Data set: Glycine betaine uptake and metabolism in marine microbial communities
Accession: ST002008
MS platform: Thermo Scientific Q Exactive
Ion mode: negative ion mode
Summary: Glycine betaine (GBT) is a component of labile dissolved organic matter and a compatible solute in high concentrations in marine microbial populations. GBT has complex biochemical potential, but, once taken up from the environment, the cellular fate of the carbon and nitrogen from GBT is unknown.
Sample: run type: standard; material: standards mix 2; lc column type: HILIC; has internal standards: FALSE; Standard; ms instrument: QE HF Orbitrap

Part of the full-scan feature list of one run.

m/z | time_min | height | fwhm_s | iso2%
61.9871 | 9.52 | 2.9e6 | 15 | -
233.1030 | 9.54 | 1.1e6 | 9 | -
96.9687 | 9.57 | 1.2e7 | 38 | -
92.9269 | 9.57 | 1.8e6 | 35 | -
94.9239 | 9.57 | 1.3e6 | 18 | -
98.9657 | 9.63 | 4.6e6 | 35 | -
144.8688 | 9.66 | 1.2e6 | 22 | -
146.8659 | 9.66 | 1.2e6 | 22 | -
129.8920 | 9.67 | 2.1e6 | 7 | -
132.8854 | 9.69 | 8.3e6 | 34 | -
110.9249 | 9.69 | 1.2e6 | 38 | 81
61.9871 | 9.71 | 2.6e6 | 7 | -
90.9702 | 9.75 | 1.1e6 | 5 | -
61.0003 | 9.77 | 1.1e6 | 9 | -
60.9825 | 9.77 | 9.0e5 | 4 | -
61.9871 | 9.82 | 2.4e6 | 39 | -
60.9830 | 9.83 | 1.2e6 | 13 | -
106.0400 | 9.85 | 3.7e6 | 9 | -
107.0352 | 9.85 | 1.0e6 | 11 | -
61.0004 | 9.88 | 1.3e6 | 18 | -
116.9275 | 9.89 | 8.8e5 | 146 | -
96.9687 | 9.91 | 2.8e6 | 19 | -
90.9702 | 9.92 | 1.4e6 | 14 | -
60.9831 | 9.96 | 1.3e6 | 9 | -
74.9926 | 9.97 | 2.2e6 | 17 | -
115.0026 | 10.00 | 2.1e6 | 14 | -
154.0171 | 10.00 | 1.5e6 | 12 | -
107.0352 | 10.02 | 1.6e6 | 4 | -
132.0558 | 10.03 | 8.8e5 | 5 | -
141.0660 | 10.05 | 1.1e7 | 12 | -
60.0080 | 10.05 | 1.5e6 | 32 | -
61.0004 | 10.05 | 1.4e6 | 14 | -
60.9830 | 10.05 | 1.1e6 | 9 | -
167.0125 | 10.07 | 1.3e6 | 28 | -
60.9880 | 10.09 | 6.7e6 | 26 | -
213.0782 | 10.11 | 2.6e6 | 710 | -
167.0203 | 10.12 | 1.2e6 | 11 | -
90.9702 | 10.15 | 1.5e6 | 13 | -
214.0706 | 10.15 | 1.1e6 | 706 | -
135.0289 | 10.16 | 1.1e6 | 14 | -
106.0400 | 10.18 | 4.0e6 | 9 | -
83.0239 | 10.20 | 1.1e6 | 5 | -
60.9832 | 10.21 | 1.2e6 | 16 | -
253.0931 | 10.26 | 3.7e6 | 13 | -
90.9702 | 10.27 | 1.6e6 | 8 | -
60.9834 | 10.28 | 1.1e6 | 10 | -
219.0872 | 10.30 | 1.4e6 | 13 | -
74.9926 | 10.39 | 2.7e6 | 29 | -
60.9958 | 10.42 | 6.6e6 | 45 | -
103.0390 | 10.44 | 1.2e6 | 17 | -
61.0008 | 10.45 | 1.1e6 | 8 | -
106.0399 | 10.49 | 6.0e6 | 4 | -
132.0558 | 10.49 | 1.5e6 | 4 | -
109.0396 | 10.49 | 1.1e6 | 6 | -
145.0510 | 10.49 | 9.7e5 | 4 | -
60.9878 | 10.54 | 6.2e6 | 12 | -
61.0005 | 10.54 | 1.4e6 | 34 | -
784.1510 | 10.55 | 1.1e6 | 15 | -
60.0080 | 10.60 | 1.4e6 | 29 | -
60.9957 | 10.63 | 6.3e6 | 9 | -
344.0405 | 10.63 | 4.0e6 | 13 | -
103.0390 | 10.64 | 1.3e7 | 13 | -
203.0558 | 10.66 | 2.4e6 | 13 | -
117.0183 | 10.67 | 3.9e6 | 14 | -
94.9795 | 10.70 | 5.4e6 | 21 | -
107.0352 | 10.70 | 1.2e6 | 5 | -
455.0980 | 10.73 | 1.2e6 | 21 | -
90.9702 | 10.75 | 1.9e6 | 35 | -
60.9824 | 10.84 | 1.0e6 | 10 | -
60.9830 | 10.89 | 1.5e6 | 9 | -
80.9640 | 10.90 | 9.3e5 | 91 | -
106.0400 | 10.93 | 5.1e6 | 5 | -
109.0397 | 10.93 | 1.3e6 | 5 | -
83.0239 | 10.93 | 1.3e6 | 4 | -
61.0007 | 10.96 | 1.4e6 | 22 | -
60.9879 | 10.98 | 6.8e6 | 29 | -
60.0080 | 10.98 | 1.8e6 | 119 | -
124.0064 | 11.01 | 1.3e7 | 15 | 4
60.9958 | 11.03 | 6.8e6 | 49 | -
106.0400 | 11.04 | 3.9e6 | 11 | -
132.0557 | 11.04 | 1.3e6 | 10 | -
60.9831 | 11.10 | 1.4e6 | 13 | -
165.0186 | 11.18 | 3.1e6 | 15 | -
107.0352 | 11.18 | 1.5e6 | 20 | -
121.0285 | 11.18 | 1.4e6 | 17 | -
60.9829 | 11.18 | 1.3e6 | 6 | -
239.1149 | 11.21 | 2.5e6 | 13 | -
61.0169 | 11.23 | 9.3e5 | 6 | -
60.9830 | 11.26 | 1.3e6 | 6 | -
106.0399 | 11.29 | 3.6e6 | 7 | -
187.0607 | 11.34 | 1.7e6 | 16 | -
60.9829 | 11.38 | 1.4e6 | 14 | -
94.9795 | 11.38 | 1.1e6 | 49 | -
195.0506 | 11.43 | 2.8e6 | 15 | -
106.0399 | 11.57 | 2.8e6 | 9 | -
60.9832 | 11.63 | 1.4e6 | 11 | -
106.0400 | 11.64 | 6.3e6 | 5 | -
107.0352 | 11.64 | 2.2e6 | 5 | -
109.0396 | 11.64 | 1.6e6 | 6 | -
145.0511 | 11.64 | 1.1e6 | 6 | -
132.0557 | 11.64 | 1.0e6 | 9 | -
83.0239 | 11.66 | 1.5e6 | 6 | -
61.0006 | 11.69 | 1.5e6 | 13 | -
61.0005 | 11.80 | 1.5e6 | 18 | -
74.9926 | 11.81 | 3.5e6 | 101 | -
61.0008 | 11.98 | 1.4e6 | 8 | -
132.0557 | 12.00 | 9.6e5 | 14 | -
90.9702 | 12.06 | 2.1e6 | 106 | -
346.0561 | 12.06 | 1.7e6 | 12 | -
138.0221 | 12.09 | 5.9e6 | 9 | 5
60.9830 | 12.09 | 1.3e6 | 25 | -
132.0557 | 12.09 | 9.2e5 | 8 | -
107.0352 | 12.11 | 1.2e6 | 9 | -
317.0551 | 12.22 | 4.3e6 | 10 | 5
146.0450 | 12.23 | 2.2e6 | 12 | -
61.0014 | 12.25 | 1.3e6 | 5 | -
662.1032 | 12.27 | 1.1e6 | 12 | -
61.0004 | 12.31 | 1.4e6 | 26 | -
225.0992 | 12.33 | 3.0e6 | 12 | -
109.0396 | 12.33 | 1.7e6 | 4 | -
83.0239 | 12.33 | 1.3e6 | 4 | -
145.0511 | 12.33 | 9.5e5 | 8 | -
91.0290 | 12.33 | 9.2e5 | 3 | -
106.0400 | 12.34 | 5.1e6 | 4 | -
132.0558 | 12.34 | 1.2e6 | 4 | -
106.0400 | 12.42 | 5.3e6 | 6 | -
60.9830 | 12.42 | 1.5e6 | 20 | -
109.0396 | 12.42 | 1.4e6 | 6 | -
83.0239 | 12.42 | 1.2e6 | 7 | -
107.0352 | 12.44 | 2.0e6 | 6 | -
132.0558 | 12.44 | 1.3e6 | 6 | -
101.0233 | 12.47 | 4.0e6 | 6 | -
60.9828 | 12.53 | 1.5e6 | 8 | -
61.0009 | 12.55 | 1.3e6 | 4 | -
117.0183 | 12.58 | 8.4e7 | 11 | 1
73.0283 | 12.58 | 6.6e6 | 11 | -
167.9965 | 12.58 | 2.8e6 | 12 | -
99.0076 | 12.58 | 1.7e6 | 11 | -
101.0233 | 12.61 | 3.7e6 | 13 | -
60.9879 | 12.64 | 7.5e6 | 95 | -
60.9958 | 12.65 | 7.0e6 | 68 | -
171.0057 | 12.68 | 9.9e5 | 15 | -
101.0233 | 12.73 | 4.1e6 | 49 | -
341.1092 | 12.73 | 2.8e6 | 12 | -
606.0751 | 12.78 | 2.0e6 | 10 | -
61.0002 | 12.79 | 1.6e6 | 17 | -
90.9702 | 12.92 | 1.9e6 | 22 | -
60.9830 | 12.95 | 1.5e6 | 14 | -
60.9958 | 12.96 | 6.5e6 | 29 | -
165.0186 | 12.99 | 1.7e6 | 11 | -
135.9442 | 12.99 | 9.6e5 | 109 | -
90.9702 | 13.13 | 2.0e6 | 23 | -
74.9926 | 13.16 | 3.6e6 | 69 | -
61.0005 | 13.16 | 1.4e6 | 25 | -
83.0239 | 13.19 | 1.9e6 | 9 | -
60.9832 | 13.19 | 1.3e6 | 14 | -
91.0290 | 13.19 | 1.2e6 | 6 | -
106.0400 | 13.22 | 8.0e6 | 6 | -
107.0352 | 13.22 | 3.0e6 | 6 | -
305.0881 | 13.22 | 2.1e6 | 10 | -
132.0557 | 13.22 | 1.7e6 | 6 | -
145.0511 | 13.22 | 1.2e6 | 10 | -
60.9834 | 13.30 | 1.2e6 | 8 | -
259.0227 | 13.36 | 1.1e6 | 13 | -
186.9468 | 13.41 | 1.3e7 | 12 | 34
150.9698 | 13.41 | 4.3e6 | 12 | 4
60.9830 | 13.44 | 1.6e6 | 8 | -
221.0600 | 13.47 | 1.0e6 | 13 | -
61.0018 | 13.52 | 1.2e6 | 5 | -
101.0233 | 13.55 | 3.2e6 | 6 | -
565.0483 | 13.55 | 2.1e6 | 9 | -
60.9831 | 13.55 | 1.4e6 | 6 | -
61.0004 | 13.61 | 1.6e6 | 29 | -
107.0352 | 13.67 | 2.0e6 | 28 | -
117.0183 | 13.69 | 6.2e6 | 4 | -
74.9926 | 13.69 | 4.1e6 | 44 | -
61.9871 | 13.69 | 2.2e6 | 8 | -
101.0233 | 13.70 | 2.8e6 | 10 | -
60.9831 | 13.70 | 1.3e6 | 20 | -
132.9834 | 13.80 | 9.2e5 | 197 | -
90.9702 | 13.81 | 2.0e6 | 36 | -
83.0239 | 13.83 | 1.4e6 | 14 | -
60.9958 | 13.90 | 6.6e6 | 30 | -
106.0400 | 13.92 | 8.5e6 | 8 | -
109.0396 | 13.92 | 2.3e6 | 4 | -
83.0239 | 13.92 | 1.6e6 | 7 | -
145.0511 | 13.92 | 1.5e6 | 6 | -
60.9834 | 13.92 | 1.4e6 | 10 | -
163.0618 | 13.92 | 9.9e5 | 6 | -
92.0242 | 13.92 | 9.3e5 | 6 | -
136.0507 | 13.92 | 8.9e5 | 6 | -
61.0012 | 14.00 | 9.4e5 | 6 | -
138.9697 | 14.05 | 1.2e7 | 5 | 4
94.9797 | 14.05 | 6.7e6 | 6 | -
97.9583 | 14.09 | 3.2e6 | 4 | -
60.9831 | 14.09 | 1.8e6 | 27 | -
61.0010 | 14.09 | 1.4e6 | 10 | -
60.9919 | 14.12 | 7.7e8 | 709 | 1
106.0399 | 14.12 | 5.7e6 | 12 | -
96.9669 | 14.12 | 4.0e6 | 6 | -
